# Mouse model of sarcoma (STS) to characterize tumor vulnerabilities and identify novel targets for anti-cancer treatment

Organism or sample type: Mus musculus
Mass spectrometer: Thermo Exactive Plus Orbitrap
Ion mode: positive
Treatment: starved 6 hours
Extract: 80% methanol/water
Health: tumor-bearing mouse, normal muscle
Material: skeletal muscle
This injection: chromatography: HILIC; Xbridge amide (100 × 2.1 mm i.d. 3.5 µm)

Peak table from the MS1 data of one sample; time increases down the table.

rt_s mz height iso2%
519 136.048 2.9e4 -
519 232.166 2.5e4 -
519 162.043 2.2e4 -
521 242.642 5.1e5 -
521 234.145 1.4e5 -
521 684.256 1.3e5 -
521 85.029 7.5e4 -
521 97.029 6.4e4 -
521 667.229 4.9e4 -
521 846.870 4.8e4 -
521 99.979 3.7e4 -
521 848.440 3.6e4 -
521 156.070 3.2e4 -
521 846.652 2.8e4 -
521 145.050 2.7e4 -
521 848.511 2.1e4 -
522 283.019 1.1e5 -
522 160.108 1.1e5 -
522 303.178 6.8e4 -
522 689.212 4.8e4 -
522 325.113 4.8e4 -
522 191.626 3.9e4 -
522 145.076 3.4e4 -
522 202.056 3.3e4 -
522 176.023 3.2e4 -
522 177.007 3.0e4 -
522 306.243 2.9e4 -
522 90.091 2.6e4 -
522 200.023 2.5e4 -
522 98.978 2.5e4 -
522 260.186 2.4e4 -
522 279.159 2.2e4 -
522 853.860 2.2e4 -
522 99.044 2.1e4 -
523 275.172 1.8e5 -
523 178.108 8.8e4 -
523 145.109 5.2e4 -
523 160.097 4.4e4 -
523 156.071 4.1e4 -
523 102.066 3.5e4 -
523 154.059 3.3e4 -
523 260.172 3.2e4 -
523 371.037 2.9e4 -
523 151.097 2.8e4 -
523 302.208 2.3e4 -
525 112.087 3.0e5 -
525 131.118 2.0e5 -
525 276.167 8.9e4 -
525 132.082 8.5e4 -
525 97.991 7.8e4 -
525 123.040 7.3e4 -
525 100.076 6.4e4 -
525 114.055 5.1e4 -
525 179.991 5.0e4 -
525 112.051 4.5e4 -
525 195.969 3.8e4 -
525 225.117 3.5e4 -
525 203.007 3.5e4 -
525 158.081 3.1e4 -
525 190.119 2.7e4 -
525 111.067 2.7e4 -
525 117.102 2.7e4 -
525 96.045 2.5e4 -
525 99.531 2.2e4 -
526 114.091 3.5e5 -
526 181.029 1.4e5 -
526 101.071 1.3e5 -
526 142.948 1.0e5 -
526 104.071 7.9e4 -
526 128.954 6.9e4 -
526 247.094 6.0e4 -
526 156.084 4.8e4 -
526 155.975 4.0e4 -
526 262.907 3.1e4 -
526 238.100 3.0e4 -
526 450.019 2.6e4 -
526 102.055 2.3e4 -
526 206.067 2.1e4 -
526 115.087 2.1e4 -
526 239.149 2.1e4 -
528 136.062 3.5e5 -
528 246.156 2.4e5 -
528 143.036 2.1e5 -
528 178.059 1.9e5 -
528 101.008 1.3e5 -
528 100.024 1.1e5 17
528 164.930 6.7e4 -
528 104.992 6.6e4 -
528 195.122 5.0e4 -
528 154.045 4.8e4 -
528 156.071 4.3e4 -
528 327.009 4.3e4 -
528 100.112 3.7e4 -
528 91.054 3.6e4 -
528 82.065 2.9e4 -
528 161.030 2.8e4 -
528 148.108 2.7e4 -
528 200.041 2.7e4 -
528 144.982 2.7e4 -
528 399.347 2.7e4 -
